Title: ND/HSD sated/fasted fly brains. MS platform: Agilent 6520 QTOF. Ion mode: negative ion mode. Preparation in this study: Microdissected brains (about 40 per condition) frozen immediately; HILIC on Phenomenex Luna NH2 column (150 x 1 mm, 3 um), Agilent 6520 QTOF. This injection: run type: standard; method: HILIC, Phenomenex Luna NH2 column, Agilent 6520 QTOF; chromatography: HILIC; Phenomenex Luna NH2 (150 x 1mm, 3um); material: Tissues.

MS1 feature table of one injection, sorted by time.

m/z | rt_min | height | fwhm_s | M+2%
237.872 | 19.63 | 9.5e2 | 6 | -
242.874 | 19.63 | 7.6e2 | 7 | -
386.827 | 19.63 | 7.1e2 | 8 | -
844.085 | 19.63 | 6.5e2 | 11 | -
611.052 | 19.63 | 5.4e2 | 5 | -
388.830 | 19.65 | 1.4e3 | 7 | -
387.832 | 19.65 | 1.4e3 | 8 | -
238.870 | 19.65 | 1.4e3 | 10 | -
386.832 | 19.65 | 1.2e3 | 7 | -
478.557 | 19.65 | 1.1e3 | 8 | -
306.858 | 19.65 | 1.0e3 | 8 | -
239.871 | 19.65 | 8.0e2 | 9 | -
162.896 | 19.65 | 5.6e2 | 7 | -
312.984 | 19.65 | 5.4e2 | 6 | -
448.989 | 19.65 | 5.4e2 | 6 | -
384.835 | 19.66 | 1.0e3 | 5 | -
171.138 | 19.66 | 9.1e2 | 38 | -
888.120 | 19.66 | 8.6e2 | 10 | -
791.141 | 19.66 | 6.1e2 | 9 | -
300.970 | 19.66 | 6.1e2 | 4 | -
285.098 | 19.66 | 6.0e2 | 28 | -
533.076 | 19.68 | 9.6e2 | 9 | -
445.985 | 19.68 | 7.4e2 | 5 | -
318.976 | 19.68 | 7.4e2 | 6 | -
273.883 | 19.68 | 7.1e2 | 15 | -
1169.168 | 19.68 | 6.5e2 | 8 | -
558.062 | 19.68 | 6.4e2 | 28 | -
438.059 | 19.68 | 5.6e2 | 5 | -
435.082 | 19.70 | 5.5e2 | 8 | -
479.056 | 19.70 | 5.5e2 | 8 | -
399.029 | 19.71 | 7.3e2 | 9 | -
576.999 | 19.71 | 6.1e2 | 7 | -
638.150 | 19.73 | 1.2e3 | 9 | -
421.040 | 19.73 | 9.4e2 | 5 | -
731.073 | 19.73 | 6.9e2 | 7 | -
484.002 | 19.73 | 6.6e2 | 7 | -
606.083 | 19.73 | 6.4e2 | 5 | -
450.029 | 19.73 | 6.2e2 | 7 | -
363.081 | 19.73 | 5.6e2 | 9 | -
675.974 | 19.75 | 1.1e3 | 10 | -
